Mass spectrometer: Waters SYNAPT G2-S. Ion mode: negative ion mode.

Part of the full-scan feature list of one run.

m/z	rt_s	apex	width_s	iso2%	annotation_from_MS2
283.115	235	2.7e3	17	-
377.139	235	2.5e3	20	-
222.972	235	1.9e3	12	-
295.025	238	1.5e5	24	-
199.006	238	1.7e4	12	-
229.016	238	1.4e4	12	-	C9H9O5S-
457.127	238	9.0e3	12	-
215.069	238	6.8e3	24	-
479.109	238	4.5e3	20	-
453.133	238	4.0e3	15	-
245.137	238	3.1e3	20	-
359.130	238	2.2e3	20	-
247.153	238	2.2e3	37	-
425.139	243	6.3e4	17	-
391.098	243	2.1e4	13	-
273.041	243	1.3e4	13	-
193.034	243	1.2e4	17	-
459.083	243	6.4e3	20	-
413.079	243	5.6e3	13	-
509.229	243	4.7e3	20	-
481.065	243	2.5e3	24	-
201.021	243	2.1e3	12	-
421.107	247	2.8e3	17	-
397.108	247	2.3e3	25	-
241.106	252	3.4e3	25	-
263.088	252	2.5e3	20	-
397.145	252	2.4e3	17	-
242.995	252	2.2e3	21	-
361.146	255	6.0e3	17	-
481.235	255	3.1e3	37	-
437.102	255	3.0e3	20	-
451.116	255	2.8e3	25	-
447.179	255	2.7e3	20	-
375.160	255	2.1e3	20	-
297.040	255	2.1e3	20	-
445.201	255	1.8e3	17	-
187.096	260	6.4e4	15	-
209.078	260	3.7e4	15	-
507.139	260	1.7e4	17	-
345.151	260	1.4e4	15	-
245.010	260	1.1e4	12	-
355.044	260	5.1e3	20	-
277.064	260	5.0e3	12	-
279.082	260	3.6e3	15	-
425.137	260	2.0e3	12	-
427.190	263	5.3e3	17	-
259.025	263	4.8e3	24	-
449.195	263	4.0e3	28	-
399.123	263	2.9e3	28	-
373.145	267	7.3e3	24	-
565.216	267	6.8e3	24	-
396.106	267	5.4e3	20	-
283.025	267	3.2e3	20	-
495.214	272	8.2e4	13	-
333.203	272	7.9e3	17	-
243.121	272	6.4e3	17	-
455.183	272	6.1e3	17	-
525.222	272	4.4e3	12	-
497.222	272	4.0e3	28	-
265.103	272	2.5e3	25	-
389.139	272	1.9e3	28	-
269.148	275	9.3e5	17	1	C13H21N2O4-
337.133	275	4.8e4	17	-
251.137	275	1.7e4	21	-
145.061	275	1.3e4	17	-
375.160	275	3.3e3	17	-
473.103	275	3.2e3	21	-
405.170	280	1.7e5	13	-
345.150	280	7.6e4	12	-
427.152	280	2.9e4	13	-
413.136	280	1.0e4	12	-
541.255	280	8.0e3	17	-
495.137	280	5.6e3	25	-
368.076	280	3.4e3	25	-
449.101	280	3.3e3	21	-
349.197	280	3.2e3	32	-
445.200	280	2.7e3	13	-
351.212	280	2.7e3	17	-
429.166	280	2.3e3	17	-
481.123	280	1.8e3	28	-
327.104	284	1.2e4	13	-
425.138	284	9.5e3	20	-
231.031	284	8.1e3	17	-
395.091	284	3.5e3	20	-
385.181	284	2.8e3	25	-
201.021	288	5.0e3	24	-
385.142	288	4.5e3	15	-
363.160	288	2.5e3	15	-
319.187	292	1.2e5	12	-
509.230	292	3.1e4	17	-
577.215	292	8.2e3	25	-
217.016	292	7.7e3	20	-
201.112	292	4.8e3	17	-
449.142	292	2.9e3	24	-
345.150	295	4.9e4	12	-
413.136	295	9.7e3	12	-
399.178	295	6.3e3	12	-
429.188	300	4.4e3	17	-
383.165	304	4.2e3	37	-
329.066	304	3.9e3	17	-
513.225	308	8.7e3	21	-
535.205	308	2.7e3	21	-
235.924	308	2.0e3	186	-
399.124	308	1.9e3	16	-
425.175	312	2.1e4	21	-
243.122	312	1.1e4	16	-
265.103	312	6.2e3	20	-
345.151	312	4.9e3	16	-
433.201	312	4.8e3	16	-
493.160	312	4.5e3	21	-
389.139	312	2.4e3	13	-
273.168	317	4.7e3	12	-
360.235	317	3.8e3	16	-
145.930	317	3.0e3	208	-
229.016	317	3.0e3	23	-
361.146	317	3.0e3	20	-
448.154	324	8.2e3	17	-
239.901	324	2.8e3	85	-
567.162	324	2.1e3	20	-
413.158	328	7.6e3	12	-
437.103	328	7.1e3	12	-
174.955	328	5.3e3	175	-
112.985	328	3.8e3	77	-
248.958	328	2.5e3	65	-
485.158	328	2.3e3	25	-
405.171	332	6.6e3	13	-
577.216	332	5.4e3	13	-
273.169	332	3.5e3	17	-
469.163	332	2.0e3	25	-
473.138	337	1.7e4	17	-
221.078	337	5.4e3	20	-
185.118	337	4.7e3	24	-
355.098	337	3.6e3	21	-
439.154	340	2.5e5	12	-
461.136	340	6.6e4	17	-
400.138	340	1.1e4	12	8
529.121	340	1.0e4	20	-
451.116	340	3.6e3	20	-
383.130	340	3.4e3	20	-
421.109	340	2.3e3	12	-
217.016	340	2.0e3	17	-
449.196	345	6.7e3	20	-
377.177	345	6.2e3	15	-
155.107	345	2.2e3	40	-
471.178	345	2.0e3	32	-
399.160	345	1.8e3	12	-
413.158	348	3.3e4	20	-
385.144	348	8.8e3	17	-
511.245	348	6.6e3	15	-
353.083	348	4.8e3	20	-
415.155	348	2.7e3	12	-
347.167	352	1.3e4	20	-
450.170	352	7.8e3	25	-
449.136	352	3.7e3	24	-
433.108	352	2.9e3	20	-
283.116	357	7.1e4	17	-
243.122	357	6.1e3	24	-
435.217	357	3.5e3	20	-
409.143	357	2.9e3	29	-
265.104	357	2.8e3	25	-
431.082	357	2.0e3	20	-
495.215	360	2.2e5	12	-
477.226	360	6.6e3	17	-
610.245	360	5.0e3	12	-
537.225	360	4.6e3	29	-
345.151	360	3.4e3	25	-
563.236	360	2.8e3	29	-
259.152	360	2.0e3	25	-
445.201	365	4.3e4	17	-
317.120	365	3.0e4	17	3
427.154	365	1.0e4	29	-
361.145	365	1.0e4	22	-
448.154	365	9.0e3	22	-
513.185	365	6.3e3	37	-
429.130	365	2.8e3	24	-
425.137	365	2.5e3	29	-
363.199	365	2.4e3	12	-
503.183	369	1.0e5	17	-
411.196	369	6.0e4	17	-
431.222	369	4.0e4	17	-
453.169	369	3.5e4	13	-
439.153	369	3.2e4	13	-
201.112	369	2.6e4	17	-
407.186	369	1.8e4	17	16
479.182	369	8.3e3	17	-
223.094	369	7.2e3	24	-
429.188	369	7.0e3	24	-
499.207	369	5.3e3	20	-
387.196	369	5.2e3	12	-
507.141	369	4.6e3	17	-
461.137	369	3.0e3	25	-
403.154	369	2.9e3	25	-
455.148	369	2.3e3	25	-
445.165	369	2.0e3	20	-
539.239	374	9.8e5	12	-
403.097	374	1.7e5	20	-
383.148	374	3.5e4	12	-
607.224	374	3.4e4	20	-
431.185	374	2.3e4	16	-
497.230	374	1.8e4	24	-
387.160	374	1.2e4	49	-
577.215	374	1.1e4	16	-
639.160	374	7.0e3	34	-
185.117	374	2.9e3	20	-
381.132	374	2.9e3	20	-
447.216	374	2.8e3	29	-
246.072	374	2.6e3	20	-
183.101	374	2.5e3	24	-
425.175	377	2.4e4	17	-
267.120	377	1.2e4	17	-
527.276	377	1.0e4	21	-
411.158	377	9.0e3	20	-
469.163	377	5.9e3	25	-
548.297	377	4.7e3	17	-
293.148	377	3.1e3	21	-
503.240	377	2.8e3	34	-
453.130	377	2.0e3	49	-
541.254	381	4.5e5	12	5
525.260	381	9.2e4	16	-
433.201	381	5.9e4	24	-
213.111	381	3.3e4	16	-
235.093	381	1.0e4	21	-
273.168	381	5.2e3	21	-
327.140	381	4.4e3	12	-
405.171	381	2.6e3	21	-
456.186	381	2.2e3	37	-
511.246	386	2.7e5	17	-
481.236	386	2.5e5	13	7
335.219	386	3.5e4	25	-
579.232	386	3.2e4	17	-
462.169	386	2.8e4	16	-
549.222	386	1.9e4	13	-
453.169	386	1.2e4	17	-
319.136	386	1.1e4	33	-
437.175	386	8.0e3	17	-
507.200	386	7.9e3	29	-
283.163	386	4.8e3	12	-
525.225	386	3.7e3	21	-
530.155	386	2.8e3	16	-
388.164	386	2.6e3	29	-
221.080	386	2.4e3	29	-
464.294	389	1.0e5	24	-
352.082	389	4.3e4	13	-
272.126	389	1.0e4	17	-
497.231	389	5.2e3	22	-
651.373	389	5.1e3	12	-
269.137	389	4.1e3	42	-
533.286	389	4.0e3	24	-
674.308	389	3.9e3	29	-
367.100	389	3.1e3	17	-
377.213	389	2.8e3	25	-
291.120	389	2.7e3	12	-
629.342	394	3.2e4	17	-
385.163	394	2.7e4	37	-
509.230	394	2.2e4	37	-
429.171	394	1.2e4	13	-
527.204	394	8.3e3	13	-
455.184	394	6.5e3	17	-
333.203	394	3.4e3	33	-
523.209	394	3.1e3	22	-
415.154	394	2.8e3	29	-
451.152	394	2.6e3	29	-
463.247	394	2.2e3	17	-
403.191	394	2.1e3	33	-
424.137	394	2.0e3	13	-
405.113	398	1.7e5	25	-
193.034	398	5.7e4	17	-
411.197	398	4.5e4	17	-
523.246	398	4.4e4	13	-
473.099	398	4.4e4	25	-
175.024	398	3.3e4	17	-
429.206	398	3.0e4	17	-
479.221	398	2.8e4	17	-
389.176	398	1.9e4	21	-
113.024	398	1.7e4	20	-
329.157	398	1.7e4	17	-
443.186	398	1.6e4	17	-
481.163	398	1.1e4	17	-
624.328	398	1.1e4	24	-
341.120	398	9.2e3	25	-
413.176	398	6.3e3	29	-
505.257	398	6.0e3	20	20
479.184	398	5.2e3	17	-
627.327	398	3.3e3	25	-
497.192	398	2.9e3	17	-
331.136	398	2.2e3	33	-
321.206	398	2.1e3	71	-
640.320	398	2.0e3	25	-
211.133	398	1.9e3	58	-
547.206	398	1.8e3	49	-
622.312	403	3.0e4	25	-
643.358	403	7.8e3	16	-
467.184	403	7.5e3	16	-
507.215	403	5.6e3	29	-
483.178	403	3.2e3	16	-
365.120	403	2.8e3	20	-
581.286	403	2.8e3	24	-
405.206	403	2.4e3	17	-
419.187	403	2.3e3	34	-
505.199	403	2.2e3	53	-
215.128	403	1.9e3	24	-
526.239	406	4.3e4	20	-
583.302	406	4.2e4	17	-
528.254	406	3.0e4	17	-
427.191	406	2.4e4	20	-
343.135	406	2.0e4	29	-
415.191	406	1.0e4	34	-
532.304	406	7.8e3	20	-
605.284	406	7.7e3	12	-
280.619	406	7.5e3	41	-
227.127	406	7.3e3	17	-
249.110	406	4.6e3	17	-
495.177	406	4.0e3	17	-
462.279	406	3.1e3	24	-
623.329	406	2.4e3	20	-
391.229	406	1.8e3	17	-
481.200	410	8.0e4	16	-
435.217	410	4.0e4	16	-
503.183	410	1.6e4	29	-
592.339	410	1.0e4	12	-
441.170	410	1.0e4	17	-
457.199	410	8.6e3	16	-
271.152	410	5.0e3	16	-
169.123	410	4.8e3	20	-
459.215	410	4.1e3	20	-
349.198	410	3.0e3	32	-
451.187	410	1.9e3	12	-
293.135	410	1.8e3	24	-
613.348	415	1.4e5	13	-
567.307	415	1.0e5	13	-
509.267	415	2.0e4	20	-
565.292	415	1.5e4	17	-
407.275	415	1.3e4	17	-
367.135	415	7.6e3	16	-
446.284	415	4.8e3	17	-
467.257	415	4.4e3	17	-
493.236	415	4.2e3	17	-
333.151	415	2.6e3	32	-
587.273	415	2.6e3	24	-
313.162	415	2.3e3	34	-
497.195	415	2.2e3	13	-
461.232	418	2.7e4	17	-
627.364	418	2.0e4	22	-
495.216	418	1.3e4	17	-
469.219	418	1.2e4	25	-
429.170	418	1.2e4	17	-
511.209	418	5.6e3	13	-
483.214	418	5.3e3	24	-
463.227	418	5.1e3	17	-
491.221	418	4.2e3	20	-
415.210	418	3.6e3	34	-
497.267	418	3.1e3	17	-
431.222	418	2.6e3	29	-
485.231	418	2.4e3	46	-
367.154	423	2.1e4	22	-
511.282	423	2.0e4	12	6
229.143	423	7.4e3	20	-
509.195	423	6.3e3	22	-
287.609	423	4.0e3	20	-
495.252	423	3.0e3	37	-
579.268	423	2.7e3	20	-
251.126	423	2.4e3	25	-
465.242	427	4.1e5	12	-
391.192	427	7.8e4	13	-
528.255	427	7.1e4	13	-
417.207	427	6.6e4	17	-
345.151	427	2.2e4	20	-
369.151	427	1.2e4	20	-
439.189	427	9.6e3	20	-
413.137	427	6.8e3	20	-
625.347	427	4.9e3	29	-
551.238	427	3.8e3	29	-
241.143	427	2.4e3	17	-
405.258	431	1.4e4	24	-
487.246	431	6.0e3	15	-
444.267	431	3.5e3	17	-
311.165	431	3.2e3	41	-
539.238	431	2.3e3	24	-
353.228	431	2.1e3	20	-
489.226	431	1.9e3	20	-
448.299	435	1.2e5	20	-
369.169	435	1.0e5	12	6
516.285	435	1.6e4	24	-
607.337	435	6.7e3	17	-
509.267	435	6.5e3	17	-
224.060	435	4.6e3	33	-
425.251	435	2.4e3	53	-
446.283	438	5.6e4	15	-
471.234	438	5.1e4	24	9
489.262	438	3.3e4	15	-
511.245	438	1.6e4	15	-
419.222	438	1.4e4	12	-
514.269	438	8.4e3	15	-
563.272	438	6.5e3	29	-
493.216	438	5.3e3	32	-
443.221	438	3.0e3	44	-
243.158	438	2.1e3	12	-
431.221	443	7.3e3	17	-
567.306	447	2.6e4	17	-
493.272	447	2.0e4	25	-
